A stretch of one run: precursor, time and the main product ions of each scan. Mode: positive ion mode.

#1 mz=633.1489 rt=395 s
m=176.0475 i=16, m=205.0471 i=18, m=355.0675 i=17, m=357.0605 i=27, m=358.0623 i=16, m=630.4620 i=13, m=631.4278 i=21, m=633.1500 i=999

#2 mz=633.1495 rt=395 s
m=149.0300 i=7, m=162.0298 i=8, m=184.8660 i=7, m=223.0522 i=8, m=225.0332 i=9, m=268.9782 i=7, m=285.0070 i=9, m=301.0505 i=6, m=355.0607 i=9, m=356.0574 i=12, m=357.0609 i=13, m=358.0637 i=13, m=359.0178 i=6, m=631.4714 i=11, m=633.1501 i=999

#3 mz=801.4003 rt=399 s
m=184.0519 i=31, m=361.1321 i=16, m=403.1827 i=23, m=404.1869 i=38, m=405.1922 i=13, m=550.1097 i=12, m=593.2545 i=23, m=595.2617 i=16, m=717.4508 i=12, m=718.5112 i=13, m=745.3394 i=21, m=764.4176 i=13, m=798.3705 i=19, m=799.3961 i=61, m=799.4678 i=12, m=801.4022 i=999

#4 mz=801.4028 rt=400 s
m=71.0573 i=12, m=121.0747 i=12, m=184.0518 i=25, m=349.1406 i=12, m=361.1321 i=23, m=362.1316 i=15, m=387.1526 i=13, m=403.1779 i=19, m=404.1852 i=45, m=419.1690 i=16, m=495.3243 i=12, m=745.3297 i=27, m=763.4322 i=13, m=764.4383 i=18, m=798.3646 i=17, m=799.4008 i=53, m=801.4018 i=999

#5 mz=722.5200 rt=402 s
m=80.9187 i=7, m=109.0755 i=8, m=120.9408 i=26, m=121.0738 i=8, m=176.9715 i=7, m=184.8684 i=12, m=218.0636 i=8, m=437.1868 i=13, m=467.3675 i=12, m=493.3266 i=7, m=599.4982 i=39, m=600.5045 i=33, m=601.5146 i=14, m=621.4840 i=76, m=622.4913 i=35, m=623.4975 i=11, m=625.4459 i=8, m=671.3008 i=16, m=719.4691 i=28, m=719.5344 i=8, m=720.4766 i=10, m=722.5201 i=999

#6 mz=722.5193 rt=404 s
m=107.0605 i=26, m=119.0589 i=28, m=120.9412 i=63, m=135.0949 i=37, m=176.0110 i=27, m=230.0751 i=96, m=231.0781 i=27, m=437.1916 i=35, m=457.2207 i=42, m=599.5028 i=124, m=600.5180 i=80, m=601.5153 i=42, m=607.3992 i=29, m=621.4828 i=279, m=622.4854 i=86, m=623.5001 i=38, m=624.5006 i=25, m=685.4444 i=52, m=719.4556 i=102, m=719.5056 i=74, m=720.4624 i=48, m=722.5177 i=999

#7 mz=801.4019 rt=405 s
m=170.9841 i=22, m=184.0534 i=87, m=184.8694 i=25, m=188.9978 i=22, m=197.0972 i=20, m=207.9870 i=23, m=301.1311 i=39, m=403.1772 i=20, m=404.1945 i=52, m=413.2580 i=516, m=414.2640 i=106, m=415.2684 i=43, m=419.1731 i=39, m=437.1846 i=34, m=457.2277 i=20, m=610.2932 i=27, m=763.4396 i=40, m=764.4338 i=28, m=799.3827 i=56, m=799.6140 i=22, m=801.4005 i=999

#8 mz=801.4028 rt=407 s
m=184.0498 i=44, m=184.9611 i=17, m=214.0770 i=31, m=361.1307 i=60, m=404.1909 i=57, m=413.2644 i=33, m=419.1700 i=27, m=420.1881 i=26, m=599.5114 i=23, m=743.3740 i=16, m=765.4642 i=16, m=783.4149 i=16, m=799.3852 i=42, m=801.4020 i=999

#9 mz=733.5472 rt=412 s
m=124.0230 i=21, m=162.0277 i=21, m=192.9913 i=19, m=268.8098 i=21, m=284.8024 i=19, m=474.3808 i=21, m=538.2599 i=23, m=573.4839 i=20, m=574.4893 i=19, m=575.4902 i=24, m=577.5066 i=21, m=730.4920 i=22, m=733.5471 i=999

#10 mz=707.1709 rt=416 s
m=123.0177 i=7, m=149.0183 i=7, m=176.0489 i=7, m=184.8682 i=9, m=225.0471 i=7, m=282.0399 i=8, m=283.0374 i=7, m=284.9990 i=8, m=299.0471 i=8, m=301.0551 i=9, m=355.0575 i=13, m=357.0604 i=29, m=359.0358 i=9, m=371.0945 i=8, m=431.0862 i=7, m=437.1852 i=14, m=551.3215 i=9, m=607.3869 i=11, m=663.4442 i=9, m=674.5969 i=8, m=705.5090 i=17, m=707.1715 i=999

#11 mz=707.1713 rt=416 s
m=160.0073 i=6, m=162.0291 i=9, m=181.0608 i=6, m=184.8721 i=6, m=192.9910 i=7, m=223.0490 i=9, m=225.0432 i=6, m=259.1868 i=10, m=282.0447 i=6, m=299.0496 i=13, m=342.0074 i=6, m=355.0665 i=7, m=356.0599 i=9, m=357.0615 i=17, m=360.0129 i=10, m=365.0978 i=6, m=372.0926 i=6, m=431.0740 i=6, m=607.3920 i=9, m=613.4830 i=10, m=705.5251 i=16, m=707.1711 i=999

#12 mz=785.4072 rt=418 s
m=125.0318 i=20, m=184.0526 i=144, m=184.9614 i=50, m=207.9799 i=26, m=227.0901 i=30, m=245.1245 i=26, m=402.1689 i=35, m=403.1774 i=112, m=404.1887 i=109, m=450.1984 i=20, m=575.4930 i=24, m=592.2759 i=47, m=599.5107 i=45, m=729.3428 i=111, m=730.3474 i=57, m=736.6094 i=27, m=769.3653 i=23, m=782.3711 i=56, m=782.5023 i=23, m=783.3908 i=222, m=783.5069 i=25, m=785.4050 i=999

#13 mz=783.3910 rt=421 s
m=109.0744 i=7, m=184.0537 i=29, m=184.9587 i=15, m=230.0745 i=9, m=327.2174 i=9, m=349.1331 i=17, m=402.1738 i=23, m=403.1849 i=25, m=404.1840 i=21, m=405.1837 i=8, m=537.2177 i=9, m=580.2706 i=9, m=594.2972 i=26, m=595.3013 i=8, m=599.5068 i=17, m=687.6432 i=10, m=727.3274 i=34, m=728.3332 i=25, m=729.3328 i=8, m=768.3529 i=12, m=781.3606 i=15, m=783.3897 i=999

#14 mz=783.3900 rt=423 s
m=176.0429 i=5, m=184.0523 i=18, m=336.1320 i=7, m=349.1275 i=10, m=403.1787 i=7, m=404.1807 i=5, m=437.1986 i=6, m=539.2460 i=5, m=578.2635 i=7, m=579.2676 i=6, m=591.2709 i=5, m=594.2874 i=18, m=595.3021 i=13, m=714.3159 i=8, m=727.3163 i=13, m=739.4269 i=5, m=780.4935 i=6, m=781.1938 i=11, m=781.3224 i=6, m=781.4329 i=6, m=783.3917 i=999

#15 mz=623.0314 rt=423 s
m=269.9220 i=41, m=331.9442 i=81, m=351.9502 i=85, m=353.9441 i=55, m=393.9633 i=206, m=413.9720 i=84, m=415.9662 i=104, m=455.9833 i=114, m=457.9792 i=43, m=475.9863 i=177, m=477.9846 i=327, m=540.0040 i=875, m=541.0002 i=105, m=558.0146 i=336, m=623.0311 i=999

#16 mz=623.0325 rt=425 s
m=125.9654 i=42, m=269.9236 i=41, m=289.9312 i=62, m=311.9348 i=51, m=331.9461 i=105, m=333.9414 i=37, m=351.9510 i=59, m=353.9514 i=44, m=393.9619 i=155, m=413.9700 i=116, m=415.9635 i=134, m=455.9828 i=207, m=457.9791 i=79, m=475.9881 i=183, m=477.9851 i=324, m=478.9876 i=55, m=540.0027 i=876, m=541.0084 i=93, m=558.0142 i=332, m=623.0330 i=999

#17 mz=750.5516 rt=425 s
m=747.4379 i=5, m=750.5522 i=999

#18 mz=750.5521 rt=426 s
m=750.5525 i=999

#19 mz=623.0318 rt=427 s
m=289.9302 i=57, m=291.9291 i=53, m=331.9437 i=112, m=351.9538 i=69, m=393.9635 i=163, m=395.9590 i=36, m=413.9714 i=73, m=415.9657 i=106, m=455.9833 i=131, m=457.9822 i=42, m=475.9881 i=159, m=477.9843 i=317, m=540.0048 i=736, m=541.0096 i=89, m=558.0131 i=220, m=559.0094 i=39, m=623.0304 i=999

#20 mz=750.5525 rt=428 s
m=496.3221 i=6, m=750.5524 i=999

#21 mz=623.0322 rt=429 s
m=289.9294 i=66, m=290.9147 i=51, m=291.9276 i=41, m=331.9424 i=73, m=333.9422 i=48, m=351.9500 i=72, m=353.9467 i=46, m=393.9655 i=173, m=413.9692 i=93, m=415.9648 i=128, m=455.9814 i=142, m=457.9754 i=55, m=475.9940 i=138, m=477.9861 i=284, m=540.0037 i=936, m=541.0042 i=96, m=558.0160 i=263, m=623.0309 i=999

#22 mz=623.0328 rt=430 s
m=125.9663 i=38, m=269.9240 i=37, m=289.9295 i=72, m=329.9477 i=45, m=331.9423 i=89, m=351.9503 i=43, m=353.9454 i=59, m=393.9654 i=166, m=413.9700 i=109, m=414.9573 i=41, m=415.9648 i=119, m=455.9814 i=203, m=475.9886 i=201, m=477.9843 i=325, m=540.0038 i=825, m=541.0074 i=103, m=558.0159 i=229, m=623.0324 i=999

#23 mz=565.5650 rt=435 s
m=132.0764 i=42, m=146.9784 i=36, m=154.0614 i=39, m=162.0287 i=45, m=176.0454 i=71, m=263.1114 i=35, m=281.2798 i=104, m=282.2664 i=999, m=283.2706 i=191, m=299.2934 i=242, m=309.3140 i=212, m=310.2997 i=804, m=311.3022 i=276, m=312.3160 i=36, m=327.3263 i=233, m=328.3304 i=36, m=563.3717 i=70, m=565.5699 i=90

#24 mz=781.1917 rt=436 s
m=184.0531 i=71, m=223.0485 i=20, m=341.0123 i=19, m=342.7682 i=27, m=355.0515 i=31, m=356.0642 i=45, m=357.0555 i=66, m=361.0184 i=32, m=778.5659 i=41, m=779.4009 i=24, m=781.1906 i=999

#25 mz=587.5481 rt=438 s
m=80.9190 i=7, m=162.0290 i=6, m=172.0144 i=6, m=184.9603 i=10, m=193.0673 i=7, m=283.1337 i=6, m=315.1703 i=6, m=325.1762 i=6, m=365.0889 i=6, m=585.4415 i=10, m=587.5482 i=999

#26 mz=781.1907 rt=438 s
m=74.0145 i=8, m=111.0886 i=8, m=223.0474 i=8, m=224.0460 i=11, m=225.0436 i=13, m=282.0391 i=10, m=299.0549 i=22, m=300.0521 i=14, m=301.0497 i=10, m=342.0069 i=7, m=355.0565 i=20, m=356.0632 i=27, m=357.0562 i=30, m=359.0219 i=24, m=360.0191 i=8, m=372.0943 i=7, m=393.9202 i=8, m=429.0796 i=7, m=777.5654 i=9, m=778.5711 i=18, m=781.1904 i=999

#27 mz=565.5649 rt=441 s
m=132.0757 i=10, m=184.9593 i=19, m=281.2810 i=161, m=282.2652 i=992, m=283.2681 i=158, m=284.2781 i=33, m=299.2929 i=228, m=300.2980 i=46, m=309.3135 i=185, m=310.3002 i=999, m=311.3035 i=218, m=312.3017 i=13, m=327.3250 i=277, m=328.3267 i=37, m=563.2374 i=10, m=563.3067 i=10, m=563.3923 i=15, m=565.5660 i=88

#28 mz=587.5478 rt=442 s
m=587.5472 i=999

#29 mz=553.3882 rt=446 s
m=169.0674 i=47, m=176.0480 i=84, m=237.0962 i=84, m=262.2395 i=46, m=267.0725 i=50, m=312.1651 i=51, m=313.1688 i=999, m=314.1733 i=214, m=315.1650 i=84, m=550.6265 i=677, m=551.2781 i=110, m=551.3559 i=802, m=551.6307 i=328, m=553.3875 i=283

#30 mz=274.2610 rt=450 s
m=88.0462 i=77, m=105.0443 i=93, m=106.0581 i=96, m=184.9591 i=74, m=191.0678 i=73, m=204.0740 i=59, m=205.0843 i=75, m=218.0965 i=67, m=256.2467 i=180, m=274.2600 i=999

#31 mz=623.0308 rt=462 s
m=162.0284 i=39, m=274.9226 i=50, m=289.9298 i=66, m=331.9432 i=95, m=333.9434 i=39, m=351.9481 i=93, m=353.9464 i=57, m=393.9633 i=221, m=413.9704 i=139, m=415.9625 i=98, m=455.9842 i=194, m=475.9902 i=206, m=477.9820 i=369, m=478.9852 i=40, m=540.0034 i=731, m=541.0081 i=88, m=558.0144 i=239, m=559.0189 i=64, m=620.4393 i=50, m=623.0316 i=999

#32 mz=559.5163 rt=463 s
m=80.9183 i=36, m=133.9945 i=29, m=176.0461 i=68, m=184.9592 i=44, m=195.0846 i=31, m=249.1262 i=36, m=557.3041 i=40, m=557.4398 i=130, m=557.4893 i=54, m=559.5155 i=999

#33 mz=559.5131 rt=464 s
m=80.9184 i=28, m=162.0275 i=31, m=165.9062 i=28, m=184.0695 i=28, m=184.8733 i=41, m=184.9574 i=51, m=218.0615 i=33, m=302.9398 i=28, m=347.2137 i=30, m=557.2906 i=33, m=557.4345 i=97, m=557.4862 i=115, m=559.5148 i=999

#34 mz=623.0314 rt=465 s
m=287.9354 i=45, m=292.9116 i=40, m=331.9418 i=66, m=351.9476 i=45, m=352.9310 i=43, m=353.9508 i=60, m=371.9568 i=39, m=393.9602 i=173, m=413.9634 i=94, m=415.9674 i=84, m=455.9841 i=183, m=457.9749 i=46, m=475.9861 i=144, m=477.9869 i=274, m=478.9847 i=60, m=540.0034 i=787, m=540.9999 i=45, m=558.0143 i=328, m=620.4416 i=52, m=621.3259 i=37, m=621.4156 i=69, m=623.0324 i=999

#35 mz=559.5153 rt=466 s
m=162.0294 i=33, m=164.9906 i=37, m=176.0511 i=33, m=184.9615 i=38, m=197.0606 i=30, m=200.9537 i=26, m=204.0447 i=27, m=237.0949 i=28, m=557.3447 i=30, m=557.4364 i=141, m=557.4847 i=97, m=559.5141 i=999

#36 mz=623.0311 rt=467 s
m=123.0179 i=58, m=125.9682 i=60, m=248.9691 i=46, m=309.9379 i=45, m=331.9449 i=149, m=339.1808 i=45, m=353.9481 i=58, m=393.9605 i=216, m=395.9607 i=58, m=413.9711 i=106, m=415.9660 i=116, m=455.9820 i=151, m=457.9813 i=49, m=475.9902 i=139, m=477.9841 i=383, m=478.9868 i=54, m=540.0038 i=999, m=541.0054 i=132, m=558.0150 i=381, m=621.3538 i=73, m=621.4047 i=88, m=623.0340 i=917

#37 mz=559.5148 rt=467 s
m=80.9165 i=32, m=174.9778 i=34, m=176.0495 i=44, m=184.8664 i=30, m=184.9581 i=36, m=197.0594 i=40, m=223.0780 i=33, m=557.4359 i=98, m=557.4873 i=70, m=559.5153 i=999

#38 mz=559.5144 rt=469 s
m=122.0708 i=33, m=146.8883 i=42, m=162.0294 i=45, m=176.0091 i=38, m=176.0427 i=61, m=184.9591 i=43, m=195.0759 i=50, m=242.9120 i=38, m=255.1060 i=43, m=365.0986 i=38, m=499.2696 i=52, m=557.3516 i=31, m=557.4404 i=109, m=559.5137 i=999

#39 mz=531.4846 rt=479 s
m=80.9163 i=42, m=104.9654 i=25, m=162.0275 i=23, m=176.0448 i=33, m=181.0652 i=37, m=184.9587 i=89, m=282.1269 i=25, m=321.1991 i=23, m=341.1832 i=29, m=343.2117 i=23, m=365.0996 i=42, m=529.2195 i=26, m=529.4028 i=56, m=531.4849 i=999

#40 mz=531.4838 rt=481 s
m=162.0289 i=52, m=176.0439 i=81, m=184.9609 i=169, m=192.9886 i=46, m=283.1106 i=44, m=301.0453 i=54, m=529.3546 i=65, m=529.4021 i=169, m=529.4665 i=68, m=531.4847 i=999

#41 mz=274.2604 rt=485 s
m=70.0327 i=61, m=88.0468 i=195, m=106.0585 i=81, m=191.0721 i=84, m=205.0856 i=53, m=230.1195 i=63, m=256.2490 i=154, m=274.2607 i=999

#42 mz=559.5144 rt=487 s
m=123.0151 i=30, m=161.9903 i=57, m=162.0267 i=70, m=176.0473 i=70, m=184.9597 i=83, m=192.9855 i=41, m=216.9034 i=31, m=557.4363 i=91, m=559.5140 i=999

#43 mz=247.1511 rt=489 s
m=116.9294 i=58, m=124.0619 i=999, m=125.0617 i=108, m=148.0637 i=164, m=245.1073 i=64

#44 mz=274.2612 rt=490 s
m=70.0338 i=44, m=88.0461 i=68, m=107.0603 i=51, m=117.0421 i=49, m=184.9575 i=69, m=191.0649 i=61, m=218.0620 i=69, m=230.1249 i=43, m=233.1131 i=69, m=254.2327 i=104, m=256.2478 i=138, m=274.2609 i=999

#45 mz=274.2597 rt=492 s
m=88.0480 i=93, m=91.0245 i=47, m=105.0414 i=49, m=203.0672 i=69, m=230.1229 i=65, m=230.2379 i=53, m=254.2341 i=96, m=256.2463 i=238, m=272.2462 i=45, m=274.2602 i=999

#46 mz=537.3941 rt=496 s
m=162.0301 i=42, m=174.9761 i=35, m=176.0440 i=54, m=184.9603 i=87, m=190.0242 i=34, m=192.9867 i=56, m=218.0594 i=40, m=256.2494 i=35, m=265.0667 i=42, m=282.2679 i=175, m=283.2682 i=33, m=299.2932 i=87, m=311.2809 i=66, m=341.1977 i=37, m=354.8088 i=34, m=499.2761 i=33, m=535.2499 i=36, m=535.3227 i=45, m=537.3945 i=999

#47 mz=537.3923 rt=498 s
m=134.9796 i=18, m=162.0276 i=52, m=176.0450 i=62, m=184.9587 i=32, m=192.9881 i=18, m=204.0413 i=30, m=227.0472 i=18, m=255.1025 i=20, m=256.2466 i=42, m=281.2820 i=19, m=282.2654 i=103, m=283.2676 i=70, m=311.2827 i=19, m=336.7926 i=22, m=341.1948 i=17, m=365.1622 i=18, m=366.1642 i=18, m=369.2109 i=17, m=499.2840 i=22, m=535.2834 i=37, m=535.3864 i=21, m=537.3914 i=999

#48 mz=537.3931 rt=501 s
m=133.9936 i=13, m=162.0287 i=20, m=176.0481 i=16, m=184.9626 i=32, m=192.9894 i=12, m=199.0220 i=8, m=264.2574 i=11, m=281.2834 i=10, m=282.2649 i=60, m=283.2573 i=17, m=284.2826 i=9, m=291.1805 i=9, m=299.2952 i=22, m=311.2805 i=10, m=369.1978 i=17, m=370.2045 i=10, m=534.3660 i=10, m=535.2115 i=8, m=535.3357 i=13, m=537.3929 i=999

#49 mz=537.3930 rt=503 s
m=133.9923 i=27, m=158.9402 i=23, m=162.0259 i=62, m=176.0449 i=75, m=184.9584 i=117, m=191.0460 i=26, m=218.0542 i=32, m=242.9191 i=23, m=256.2499 i=26, m=281.2811 i=41, m=282.2673 i=207, m=283.2707 i=34, m=299.2903 i=32, m=336.7847 i=40, m=341.1947 i=28, m=363.7770 i=31, m=369.1969 i=45, m=535.2520 i=35, m=535.3298 i=36, m=537.3923 i=999

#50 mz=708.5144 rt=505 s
m=133.9951 i=36, m=175.0135 i=72, m=176.0433 i=111, m=184.9629 i=50, m=341.1979 i=49, m=346.9592 i=37, m=437.1883 i=49, m=439.2009 i=154, m=495.2639 i=771, m=496.2674 i=302, m=551.3292 i=996, m=552.3291 i=261, m=553.3344 i=38, m=607.3922 i=999, m=608.3952 i=400, m=609.4009 i=128, m=663.4545 i=793, m=664.4592 i=408, m=665.4578 i=121, m=674.6218 i=43, m=705.4635 i=45, m=708.5238 i=102

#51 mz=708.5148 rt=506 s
m=162.0276 i=55, m=184.9592 i=22, m=295.1317 i=21, m=383.1316 i=30, m=437.1969 i=21, m=439.1961 i=139, m=440.2044 i=45, m=495.2633 i=858, m=496.2694 i=223, m=497.2714 i=39, m=551.3273 i=999, m=552.3290 i=331, m=553.3311 i=58, m=607.3917 i=936, m=608.3931 i=467, m=609.3950 i=87, m=610.3925 i=21, m=663.4534 i=708, m=664.4604 i=377, m=665.4582 i=71, m=705.5121 i=32, m=708.5153 i=48

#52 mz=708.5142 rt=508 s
m=176.0443 i=33, m=346.9564 i=23, m=383.1371 i=22, m=437.2051 i=16, m=439.1959 i=170, m=440.2019 i=54, m=495.2615 i=757, m=496.2661 i=249, m=497.2693 i=54, m=551.3262 i=999, m=552.3312 i=455, m=553.3330 i=60, m=554.3411 i=16, m=607.3924 i=982, m=608.3960 i=395, m=609.3956 i=80, m=610.4041 i=20, m=663.4552 i=727, m=664.4591 i=335, m=665.4613 i=78, m=705.5057 i=29, m=708.5105 i=45

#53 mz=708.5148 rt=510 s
m=176.0447 i=14, m=383.1326 i=20, m=439.1968 i=124, m=440.2008 i=45, m=495.2628 i=763, m=496.2661 i=215, m=497.2662 i=67, m=551.3268 i=999, m=552.3295 i=413, m=553.3326 i=79, m=607.3896 i=988, m=608.3937 i=461, m=609.4016 i=92, m=610.4031 i=16, m=663.4550 i=719, m=664.4573 i=455, m=665.4628 i=99, m=666.4639 i=19, m=708.5167 i=29

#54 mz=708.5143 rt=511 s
m=383.1348 i=18, m=439.1987 i=163, m=440.2020 i=48, m=495.2632 i=920, m=496.2659 i=281, m=497.2722 i=49, m=551.3277 i=989, m=552.3317 i=408, m=553.3351 i=79, m=607.3905 i=999, m=608.3938 i=466, m=609.3965 i=71, m=663.4548 i=762, m=664.4590 i=412, m=665.4626 i=86, m=666.4575 i=13, m=708.5149 i=28

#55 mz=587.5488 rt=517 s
m=90.9495 i=21, m=132.9620 i=29, m=162.0265 i=46, m=176.0427 i=49, m=184.9609 i=56, m=204.0400 i=20, m=218.0536 i=33, m=248.0751 i=21, m=338.0479 i=23, m=459.3164 i=34, m=587.5463 i=999

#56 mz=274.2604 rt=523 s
m=105.0432 i=53, m=106.0589 i=151, m=117.0430 i=75, m=184.9589 i=87, m=191.0653 i=48, m=205.0836 i=52, m=254.2352 i=69, m=256.2486 i=195, m=274.2621 i=999

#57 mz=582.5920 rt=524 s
m=90.9492 i=13, m=133.9950 i=16, m=176.0037 i=12, m=176.0432 i=52, m=184.9588 i=30, m=242.9274 i=21, m=281.2823 i=230, m=282.2664 i=999, m=283.2696 i=184, m=284.2778 i=17, m=299.2939 i=469, m=300.2988 i=67, m=321.1508 i=16, m=339.1423 i=13, m=341.1974 i=16, m=346.9603 i=19, m=537.5298 i=140, m=538.5377 i=47, m=539.5320 i=19, m=579.3473 i=17

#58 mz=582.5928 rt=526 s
m=133.9936 i=51, m=148.0093 i=25, m=158.9430 i=30, m=162.0297 i=29, m=176.0471 i=179, m=184.9601 i=80, m=235.1085 i=23, m=248.0746 i=24, m=281.2810 i=315, m=282.2672 i=999, m=283.2675 i=122, m=299.2939 i=449, m=300.2971 i=77, m=537.5315 i=114, m=538.5332 i=49, m=579.3464 i=33

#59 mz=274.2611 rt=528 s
m=88.0486 i=91, m=102.0657 i=63, m=106.0596 i=97, m=117.0453 i=58, m=155.0623 i=61, m=184.9618 i=133, m=191.0647 i=54, m=204.0449 i=55, m=206.0182 i=50, m=218.0957 i=51, m=230.2318 i=57, m=256.2468 i=158, m=272.2487 i=48, m=274.2609 i=999

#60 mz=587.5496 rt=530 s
m=104.9675 i=18, m=123.0148 i=24, m=133.9944 i=45, m=158.9414 i=24, m=162.0302 i=48, m=162.9775 i=26, m=174.9743 i=17, m=175.0115 i=18, m=176.0466 i=111, m=184.9597 i=75, m=204.0463 i=24, m=283.2687 i=36, m=338.0453 i=23, m=401.9557 i=18, m=459.3326 i=53, m=460.3263 i=28, m=585.4412 i=21, m=585.5408 i=28, m=587.5494 i=999

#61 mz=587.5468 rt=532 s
m=133.9940 i=36, m=162.0302 i=23, m=164.9948 i=23, m=176.0463 i=86, m=184.8687 i=31, m=184.9603 i=63, m=206.0251 i=20, m=216.9063 i=20, m=245.9886 i=25, m=256.9654 i=21, m=459.3199 i=36, m=585.3816 i=21, m=585.5322 i=36, m=587.5482 i=999

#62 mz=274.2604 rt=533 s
m=88.0460 i=59, m=102.0627 i=56, m=106.0598 i=181, m=117.0429 i=93, m=160.0112 i=75, m=184.9576 i=51, m=191.0683 i=78, m=230.1258 i=56, m=233.1191 i=120, m=254.2309 i=53, m=255.2325 i=57, m=256.2508 i=248, m=274.2598 i=999

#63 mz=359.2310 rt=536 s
m=176.0422 i=98, m=184.9581 i=199, m=192.9894 i=75, m=231.0765 i=56, m=299.1276 i=62, m=299.1844 i=56, m=357.1870 i=80, m=357.2551 i=68, m=359.2306 i=999

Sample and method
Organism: Lactarius fallax
Instrument: impact HD
Material: mushroom fruiting body tissue
Setting: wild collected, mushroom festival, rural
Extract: methanol
Dataset: Mount Pisgah Mushrooms 2019 Samples
Keywords: Mushrooms, Mount Pisgah
